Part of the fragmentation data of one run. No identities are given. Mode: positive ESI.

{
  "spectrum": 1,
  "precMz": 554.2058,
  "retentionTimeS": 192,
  "ions": [[182.097,12],[183.103,100],[184.106,17]]
}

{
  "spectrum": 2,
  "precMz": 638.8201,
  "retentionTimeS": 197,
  "ions": [[159.093,11],[172.117,18],[217.136,100],[218.140,16],[219.136,8],[245.131,44],[246.127,7],[297.124,9],[300.161,7],[333.195,8],[420.230,12],[461.182,12],[597.291,8],[605.300,15]]
}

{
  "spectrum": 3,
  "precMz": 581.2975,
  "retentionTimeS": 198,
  "ions": [[120.081,78],[196.114,13],[197.118,22],[225.172,12],[253.164,9],[265.155,24],[270.189,9],[283.156,8],[287.225,11],[313.233,21],[340.669,14],[368.193,15],[385.218,100],[386.221,20]]
}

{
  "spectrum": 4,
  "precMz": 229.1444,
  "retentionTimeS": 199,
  "ions": [[169.091,5],[181.089,4],[184.111,20],[185.115,10],[196.112,53],[197.118,49],[198.121,8],[212.107,22],[213.114,100],[214.120,89],[215.123,12],[229.142,4]]
}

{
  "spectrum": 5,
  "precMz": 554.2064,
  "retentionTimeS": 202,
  "ions": [[182.096,13],[183.103,100],[184.107,14]]
}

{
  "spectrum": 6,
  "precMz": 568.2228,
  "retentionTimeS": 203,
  "ions": [[183.103,10],[196.112,10],[197.118,100],[198.122,12]]
}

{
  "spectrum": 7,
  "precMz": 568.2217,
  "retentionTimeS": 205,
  "ions": [[183.105,5],[196.112,19],[197.118,100],[198.123,15]]
}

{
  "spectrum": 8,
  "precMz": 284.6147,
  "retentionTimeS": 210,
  "ions": [[99.063,30],[145.057,8],[163.077,9],[168.076,9],[169.088,9],[177.091,10],[182.095,43],[183.103,100],[184.107,21],[195.113,10],[196.112,28],[197.118,71],[198.121,26],[200.106,11]]
}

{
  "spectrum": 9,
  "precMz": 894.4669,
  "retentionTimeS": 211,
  "ions": [[187.142,100],[188.146,27],[215.140,90],[243.137,29],[298.176,70],[316.188,72],[344.181,67],[411.255,53],[427.220,25],[489.269,34],[540.304,40],[558.317,59],[559.323,24],[894.480,25]]
}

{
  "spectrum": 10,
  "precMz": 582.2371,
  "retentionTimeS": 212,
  "ions": [[197.118,5],[210.128,11],[211.134,100],[212.137,16]]
}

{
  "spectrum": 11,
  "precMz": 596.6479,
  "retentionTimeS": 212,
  "ions": [[148.045,9],[157.096,9],[183.105,14],[184.100,7],[187.143,14],[203.066,8],[210.129,13],[211.135,100],[212.134,8],[215.141,11],[216.144,10],[305.151,8],[316.189,9],[500.269,10]]
}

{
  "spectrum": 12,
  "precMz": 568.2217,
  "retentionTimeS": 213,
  "ions": [[196.112,13],[197.118,100],[198.121,13]]
}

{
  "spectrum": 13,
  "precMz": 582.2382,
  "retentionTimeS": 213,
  "ions": [[196.109,9],[197.118,50],[210.128,9],[211.134,100],[212.138,23]]
}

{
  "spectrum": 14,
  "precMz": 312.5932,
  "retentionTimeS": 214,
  "ions": [[139.050,7],[149.062,15],[167.967,7],[168.086,8],[182.097,20],[183.103,59],[183.999,8],[184.107,9],[197.119,100],[198.122,7],[211.135,13],[222.052,8],[255.079,7],[299.157,9]]
}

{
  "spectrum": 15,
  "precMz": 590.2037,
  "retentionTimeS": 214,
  "ions": [[116.072,5],[187.141,17],[196.113,7],[197.119,100],[198.121,24],[229.117,5],[260.197,5],[327.094,6],[329.088,5],[344.121,7],[490.225,5],[508.238,8],[554.182,6],[588.373,5]]
}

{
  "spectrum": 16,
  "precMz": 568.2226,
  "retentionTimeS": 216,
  "ions": [[196.112,12],[197.118,100],[198.122,14]]
}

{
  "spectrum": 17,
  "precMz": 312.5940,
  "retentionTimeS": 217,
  "ions": [[94.080,5],[131.013,8],[159.002,7],[168.077,6],[179.113,5],[181.088,6],[182.095,27],[183.102,100],[184.104,7],[194.081,7],[197.117,35],[202.018,6],[211.135,55],[228.143,6]]
}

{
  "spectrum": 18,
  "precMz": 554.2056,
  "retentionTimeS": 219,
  "ions": [[182.096,12],[183.103,100],[184.106,15],[410.234,5]]
}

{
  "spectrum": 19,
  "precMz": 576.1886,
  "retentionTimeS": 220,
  "ions": [[130.084,5],[170.095,4],[182.098,22],[183.078,4],[183.102,100],[184.107,24],[197.120,5],[210.128,13],[211.133,48],[330.990,5],[432.213,6],[455.149,5],[496.273,5],[554.176,4]]
}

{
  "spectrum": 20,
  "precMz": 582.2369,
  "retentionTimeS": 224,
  "ions": [[210.127,13],[211.134,100],[212.137,18]]
}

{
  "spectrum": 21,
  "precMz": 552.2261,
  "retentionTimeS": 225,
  "ions": [[121.104,4],[183.104,27],[196.115,7],[197.118,41],[211.134,25],[457.247,4],[471.261,9],[472.271,100],[473.271,29],[474.274,13]]
}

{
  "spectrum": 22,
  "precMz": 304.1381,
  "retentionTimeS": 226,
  "ions": [[118.064,4],[146.060,6],[182.095,10],[183.103,10],[196.114,8],[197.119,100],[198.121,20],[211.133,4],[228.137,9]]
}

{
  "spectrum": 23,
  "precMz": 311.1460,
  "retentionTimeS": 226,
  "ions": [[98.054,5],[106.072,9],[120.078,5],[132.044,7],[156.075,10],[183.102,15],[196.110,11],[197.119,59],[198.124,10],[210.131,10],[211.105,5],[211.134,100],[212.135,15],[225.147,5]]
}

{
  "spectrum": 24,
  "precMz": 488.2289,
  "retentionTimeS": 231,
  "ions": [[182.096,11],[183.103,100],[184.105,13]]
}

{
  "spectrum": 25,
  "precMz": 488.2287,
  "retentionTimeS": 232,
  "ions": [[182.096,13],[183.102,100],[184.106,13]]
}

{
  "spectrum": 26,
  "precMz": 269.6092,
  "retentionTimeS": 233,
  "ions": [[106.078,5],[119.072,6],[135.065,10],[166.076,20],[167.079,11],[168.079,5],[169.090,10],[174.091,7],[182.096,12],[183.102,100],[184.109,78],[185.115,30],[199.072,44],[214.120,8]]
}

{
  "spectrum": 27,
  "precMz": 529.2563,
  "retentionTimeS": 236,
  "ions": [[182.096,17],[183.102,100],[184.105,17],[240.124,39]]
}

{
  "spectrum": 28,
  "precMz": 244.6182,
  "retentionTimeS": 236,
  "ions": [[144.045,11],[152.060,8],[154.066,9],[166.076,22],[167.083,10],[172.038,8],[182.074,6],[182.098,24],[183.103,100],[184.105,29],[185.111,8],[198.091,6],[199.075,23],[200.077,10]]
}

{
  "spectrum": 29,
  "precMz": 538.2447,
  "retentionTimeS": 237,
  "ions": [[147.113,7],[183.101,7],[233.119,20],[234.126,76],[235.130,15],[266.116,7],[395.177,7],[396.182,57],[397.185,19],[424.175,18],[425.177,6],[501.366,5],[519.382,5],[538.243,100]]
}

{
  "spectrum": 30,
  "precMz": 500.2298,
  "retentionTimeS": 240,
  "ions": [[196.112,16],[197.118,100],[198.122,13]]
}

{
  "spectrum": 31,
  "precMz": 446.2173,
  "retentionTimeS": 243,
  "ions": [[98.096,5],[109.099,4],[182.095,12],[183.104,100],[184.107,15],[185.129,4],[202.121,4],[217.154,5],[277.009,8],[312.809,6]]
}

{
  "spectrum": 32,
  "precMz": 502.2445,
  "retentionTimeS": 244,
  "ions": [[196.112,14],[197.118,100],[198.122,14]]
}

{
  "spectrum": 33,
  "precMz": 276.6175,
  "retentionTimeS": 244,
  "ions": [[182.096,16],[183.103,100],[184.105,17],[197.117,29],[198.124,8]]
}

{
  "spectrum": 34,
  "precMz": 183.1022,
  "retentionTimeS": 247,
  "ions": [[140.066,4],[142.076,10],[143.072,5],[153.069,5],[154.076,6],[155.078,5],[165.069,16],[166.076,42],[167.075,11],[168.080,7],[169.064,4],[180.083,12],[181.088,64],[183.102,100]]
}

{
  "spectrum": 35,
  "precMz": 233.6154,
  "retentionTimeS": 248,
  "ions": [[144.042,4],[146.060,5],[165.070,9],[166.077,30],[167.079,5],[174.052,4],[180.080,5],[181.084,9],[182.095,27],[183.103,100],[184.109,5],[198.068,6],[199.074,28]]
}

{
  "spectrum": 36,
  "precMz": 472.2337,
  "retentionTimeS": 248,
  "ions": [[182.096,16],[183.102,100],[184.106,16]]
}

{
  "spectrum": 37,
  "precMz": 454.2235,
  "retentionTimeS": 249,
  "ions": [[182.096,14],[183.102,100],[184.106,15]]
}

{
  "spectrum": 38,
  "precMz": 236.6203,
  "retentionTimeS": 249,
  "ions": [[118.064,4],[165.067,10],[166.075,28],[167.075,7],[168.080,4],[181.086,12],[182.095,24],[183.102,100],[184.106,22],[198.066,6],[199.073,16]]
}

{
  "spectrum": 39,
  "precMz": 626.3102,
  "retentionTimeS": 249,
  "ions": [[156.076,10],[492.319,5],[510.336,7],[528.342,14],[541.009,8],[542.011,5],[546.352,6],[623.031,100],[624.034,25]]
}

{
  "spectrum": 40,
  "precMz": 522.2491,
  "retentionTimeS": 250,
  "ions": [[232.112,2],[233.119,19],[234.126,36],[235.129,6],[266.116,3],[522.249,100]]
}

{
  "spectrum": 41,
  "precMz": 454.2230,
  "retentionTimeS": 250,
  "ions": [[156.148,11],[182.098,10],[183.102,100],[184.105,34],[191.126,9],[197.123,9],[230.126,13],[238.129,12],[259.085,9],[274.157,9],[351.180,10],[352.182,16],[369.194,22],[419.086,9]]
}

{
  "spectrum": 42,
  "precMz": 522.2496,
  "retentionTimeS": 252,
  "ions": [[133.059,4],[183.105,8],[197.121,3],[211.138,6],[212.137,5],[232.110,5],[233.117,25],[234.127,58],[235.130,22],[236.134,6],[266.118,5],[451.334,3],[520.234,30],[522.251,100]]
}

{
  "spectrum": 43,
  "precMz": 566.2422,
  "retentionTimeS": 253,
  "ions": [[210.128,11],[211.134,100],[212.137,15]]
}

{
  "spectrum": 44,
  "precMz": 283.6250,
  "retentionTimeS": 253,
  "ions": [[183.105,9],[196.112,13],[197.118,100],[198.122,19],[211.135,12],[212.141,7],[214.120,4]]
}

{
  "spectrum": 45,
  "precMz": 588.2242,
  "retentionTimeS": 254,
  "ions": [[210.128,10],[211.134,100],[212.137,16],[462.264,7],[506.253,7]]
}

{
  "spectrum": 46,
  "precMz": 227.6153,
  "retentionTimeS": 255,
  "ions": [[93.058,6],[134.060,9],[144.043,5],[166.076,35],[167.076,9],[169.083,4],[172.039,11],[181.086,14],[182.094,13],[183.102,100],[184.108,16],[198.062,5],[199.076,21],[200.075,6]]
}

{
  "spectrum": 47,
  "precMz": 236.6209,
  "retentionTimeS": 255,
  "ions": [[92.055,5],[144.044,6],[166.076,17],[167.079,5],[172.040,11],[181.086,7],[182.095,18],[183.102,100],[184.107,19],[199.074,9]]
}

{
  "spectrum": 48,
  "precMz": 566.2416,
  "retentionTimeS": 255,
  "ions": [[194.098,4],[195.102,51],[196.109,28],[197.115,8],[210.127,11],[211.134,100],[212.137,16],[276.070,9],[277.074,90],[278.076,14]]
}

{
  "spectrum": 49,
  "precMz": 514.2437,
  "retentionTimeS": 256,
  "ions": [[197.118,17],[210.128,10],[211.134,100],[212.138,13]]
}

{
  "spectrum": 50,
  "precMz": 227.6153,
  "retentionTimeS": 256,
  "ions": [[116.049,8],[144.045,9],[165.070,6],[166.076,27],[167.081,8],[172.040,7],[181.087,6],[182.096,17],[183.102,100],[184.106,28],[199.072,13]]
}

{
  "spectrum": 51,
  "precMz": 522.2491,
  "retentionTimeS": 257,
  "ions": [[232.112,2],[233.119,21],[234.125,33],[235.128,5],[266.115,3],[522.249,100]]
}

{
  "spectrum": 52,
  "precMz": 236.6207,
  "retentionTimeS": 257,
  "ions": [[116.050,6],[144.043,7],[146.060,6],[165.070,4],[166.076,18],[167.080,5],[172.038,10],[181.087,7],[182.096,21],[183.103,100],[184.107,19],[199.074,9]]
}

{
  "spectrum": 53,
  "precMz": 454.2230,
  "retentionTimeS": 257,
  "ions": [[135.124,6],[179.044,6],[182.097,22],[183.102,100],[184.087,6],[184.113,8],[197.118,6],[211.136,9],[212.005,6],[230.159,6],[234.109,6],[255.091,6],[284.177,6],[336.685,9]]
}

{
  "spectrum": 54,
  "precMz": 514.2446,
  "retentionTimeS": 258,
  "ions": [[183.104,5],[197.119,8],[210.093,6],[210.128,15],[211.098,32],[211.134,100],[212.102,4],[212.136,15]]
}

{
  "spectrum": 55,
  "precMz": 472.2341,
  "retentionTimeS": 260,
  "ions": [[182.096,10],[183.102,100],[184.105,19]]
}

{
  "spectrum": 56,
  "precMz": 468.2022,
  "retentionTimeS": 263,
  "ions": [[182.096,14],[183.102,100],[184.105,13]]
}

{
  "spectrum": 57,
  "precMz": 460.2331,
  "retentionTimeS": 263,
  "ions": [[182.095,12],[183.102,22],[196.112,19],[197.118,100],[198.123,15],[211.097,16]]
}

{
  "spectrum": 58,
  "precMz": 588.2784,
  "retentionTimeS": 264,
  "ions": [[197.118,64],[198.119,12],[207.105,12],[211.132,14],[220.112,16],[221.123,13],[225.112,12],[256.130,13],[281.140,90],[282.144,23],[299.147,100],[300.153,13],[462.223,19],[508.236,15]]
}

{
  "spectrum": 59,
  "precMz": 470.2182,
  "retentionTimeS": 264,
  "ions": [[182.096,12],[183.103,100],[184.106,13]]
}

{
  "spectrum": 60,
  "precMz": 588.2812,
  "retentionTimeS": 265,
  "ions": [[183.103,66],[184.106,14],[219.103,20],[220.112,33],[221.118,14],[237.114,14],[255.127,26],[280.132,12],[281.139,100],[282.139,23],[299.150,88],[300.152,12],[508.231,13],[552.260,16]]
}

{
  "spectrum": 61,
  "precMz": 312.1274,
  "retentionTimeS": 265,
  "ions": [[120.080,9],[122.062,12],[155.086,8],[164.069,5],[167.990,6],[183.102,15],[196.111,18],[197.118,100],[198.125,11],[199.125,5],[211.097,8],[212.143,5],[230.152,6],[278.061,7]]
}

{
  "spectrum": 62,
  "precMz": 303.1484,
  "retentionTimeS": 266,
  "ions": [[119.073,6],[183.104,6],[196.111,15],[197.118,100],[198.122,18],[210.127,5],[211.134,50],[212.139,16],[230.154,4],[286.159,4]]
}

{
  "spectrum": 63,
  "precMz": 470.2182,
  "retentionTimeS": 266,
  "ions": [[182.096,12],[183.102,100],[184.106,10]]
}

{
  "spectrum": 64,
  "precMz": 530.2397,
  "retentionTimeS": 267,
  "ions": [[156.076,9],[159.066,4],[183.102,36],[184.084,6],[184.104,9],[197.117,43],[198.125,8],[224.110,16],[225.112,100],[226.113,15],[240.120,4],[528.344,11]]
}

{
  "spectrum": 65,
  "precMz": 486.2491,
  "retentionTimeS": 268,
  "ions": [[196.112,16],[197.118,100],[198.121,18]]
}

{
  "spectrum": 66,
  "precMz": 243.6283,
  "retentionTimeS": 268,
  "ions": [[166.076,4],[169.089,4],[182.096,23],[183.102,100],[184.105,14],[196.112,7],[197.118,33],[198.121,5]]
}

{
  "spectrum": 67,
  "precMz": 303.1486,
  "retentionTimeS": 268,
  "ions": [[183.105,6],[196.112,20],[197.118,100],[198.121,19],[210.128,8],[211.134,59],[212.140,10],[230.154,5],[286.157,5]]
}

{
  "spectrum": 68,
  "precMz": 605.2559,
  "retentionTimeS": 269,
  "ions": [[197.119,4],[210.092,12],[211.097,100],[211.135,13],[212.100,16],[212.138,4],[235.136,7],[586.195,5]]
}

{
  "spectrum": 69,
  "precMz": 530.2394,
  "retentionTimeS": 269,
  "ions": [[182.097,5],[183.102,28],[184.088,8],[224.107,11],[225.113,100],[226.116,15]]
}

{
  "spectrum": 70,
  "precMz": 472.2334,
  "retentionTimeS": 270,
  "ions": [[182.095,13],[183.103,100],[184.106,20],[196.113,4],[197.118,12]]
}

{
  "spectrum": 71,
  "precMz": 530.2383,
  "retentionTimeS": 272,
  "ions": [[142.939,45],[160.949,5],[182.097,5],[183.103,29],[184.087,9],[197.116,6],[211.133,8],[212.119,4],[224.104,19],[225.113,100],[226.115,6],[239.130,6],[411.252,17],[412.257,5]]
}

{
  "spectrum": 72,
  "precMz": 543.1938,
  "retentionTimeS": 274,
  "ions": [[183.102,20],[197.119,11],[235.132,13],[409.209,15],[427.215,76],[428.220,22],[443.183,8],[445.225,100],[446.225,29],[463.233,28],[464.235,8],[525.181,80],[526.193,15],[543.193,72]]
}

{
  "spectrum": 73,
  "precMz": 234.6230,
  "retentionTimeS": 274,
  "ions": [[91.042,7],[116.048,10],[144.045,13],[155.079,8],[166.074,8],[172.038,24],[181.088,14],[182.095,20],[183.103,100],[184.104,15],[196.111,8],[197.118,82],[198.121,10],[200.107,14]]
}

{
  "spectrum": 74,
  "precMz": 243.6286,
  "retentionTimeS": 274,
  "ions": [[91.047,8],[99.063,14],[116.049,7],[144.045,11],[166.076,6],[172.040,22],[181.088,6],[182.095,27],[183.103,100],[184.107,14],[196.112,18],[197.118,99],[198.121,17],[200.105,9]]
}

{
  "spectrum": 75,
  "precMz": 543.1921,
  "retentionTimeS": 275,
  "ions": [[183.105,35],[197.117,45],[211.138,29],[235.133,35],[239.128,20],[409.195,15],[427.214,68],[428.230,22],[445.229,100],[446.233,21],[463.233,52],[525.182,56],[526.182,20],[543.190,49]]
}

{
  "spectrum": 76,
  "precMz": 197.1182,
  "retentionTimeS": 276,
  "ions": [[139.053,7],[153.071,15],[154.077,15],[155.083,39],[156.088,7],[167.079,6],[168.090,7],[180.072,8],[181.087,22],[182.094,78],[183.094,12],[194.097,7],[195.102,11],[197.118,100]]
}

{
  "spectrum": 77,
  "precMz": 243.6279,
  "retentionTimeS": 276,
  "ions": [[99.062,6],[116.048,6],[144.044,7],[146.058,7],[159.066,6],[172.041,12],[181.086,13],[182.096,21],[183.102,100],[184.105,14],[196.114,12],[197.117,88],[198.122,13],[200.106,7]]
}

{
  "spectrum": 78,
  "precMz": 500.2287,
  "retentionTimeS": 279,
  "ions": [[183.102,8],[184.087,5],[210.091,10],[211.097,100],[212.101,14]]
}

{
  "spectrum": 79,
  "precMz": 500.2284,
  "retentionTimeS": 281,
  "ions": [[183.102,9],[184.087,7],[210.092,12],[211.097,100],[212.101,15]]
}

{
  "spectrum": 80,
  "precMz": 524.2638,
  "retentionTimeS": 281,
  "ions": [[220.112,7],[234.128,13],[235.134,100],[236.140,37],[237.143,6],[524.264,65]]
}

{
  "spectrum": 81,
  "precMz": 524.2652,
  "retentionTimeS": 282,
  "ions": [[220.110,7],[234.127,35],[235.134,100],[236.139,38],[237.144,6],[396.183,15],[397.186,4],[424.174,5],[522.246,18],[524.264,67]]
}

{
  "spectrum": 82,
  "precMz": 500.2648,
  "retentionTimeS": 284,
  "ions": [[196.112,7],[197.118,42],[198.122,6],[210.128,13],[211.098,12],[211.134,100],[212.137,15],[500.264,19]]
}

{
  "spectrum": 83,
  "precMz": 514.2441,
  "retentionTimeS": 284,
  "ions": [[182.096,5],[183.102,33],[184.087,7],[224.107,12],[225.113,100],[226.117,13]]
}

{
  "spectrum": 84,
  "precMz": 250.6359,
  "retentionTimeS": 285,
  "ions": [[181.087,5],[183.106,8],[196.109,19],[197.118,100],[198.122,14]]
}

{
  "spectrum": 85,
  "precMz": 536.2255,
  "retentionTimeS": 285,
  "ions": [[142.941,8],[182.098,6],[183.103,28],[196.111,10],[197.118,100],[198.123,22],[211.097,20],[211.135,5],[212.101,5],[225.114,37],[226.115,22],[227.119,6],[263.058,14],[536.224,40]]
}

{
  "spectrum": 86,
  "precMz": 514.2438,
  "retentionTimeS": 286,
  "ions": [[182.096,8],[183.102,35],[184.086,9],[184.103,7],[197.120,5],[211.097,9],[211.135,5],[224.107,19],[225.113,100],[226.117,16],[413.265,15],[414.265,7]]
}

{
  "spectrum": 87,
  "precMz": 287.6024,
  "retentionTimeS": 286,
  "ions": [[149.009,5],[181.090,6],[183.103,34],[184.085,14],[203.022,6],[209.081,7],[210.092,15],[211.097,100],[212.100,18],[220.031,7],[238.044,5],[264.017,10],[266.033,9],[282.027,41]]
}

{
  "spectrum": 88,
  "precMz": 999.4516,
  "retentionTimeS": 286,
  "ions": [[197.119,11],[210.092,10],[211.097,100],[212.100,13],[225.112,6],[413.265,5],[482.218,16],[483.221,6],[500.227,35],[501.234,13],[502.245,6]]
}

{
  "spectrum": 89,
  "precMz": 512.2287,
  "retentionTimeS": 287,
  "ions": [[182.097,5],[183.102,32],[184.088,8],[224.107,12],[225.113,100],[226.117,16],[255.123,4],[413.266,11]]
}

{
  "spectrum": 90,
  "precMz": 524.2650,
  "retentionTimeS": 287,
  "ions": [[220.110,11],[234.126,14],[235.133,100],[236.139,31],[237.113,5],[237.144,5],[524.264,53]]
}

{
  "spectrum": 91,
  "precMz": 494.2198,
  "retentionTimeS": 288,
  "ions": [[183.101,13],[196.110,10],[197.117,25],[210.128,53],[211.097,13],[211.134,100],[225.113,15],[276.174,4],[371.176,8],[411.219,4]]
}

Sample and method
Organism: Mus musculus
Mass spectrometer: impact
Method: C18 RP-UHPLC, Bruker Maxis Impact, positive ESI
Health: healthy
Extract: methanol-water (1:1)
Material: caecum tissue
Title: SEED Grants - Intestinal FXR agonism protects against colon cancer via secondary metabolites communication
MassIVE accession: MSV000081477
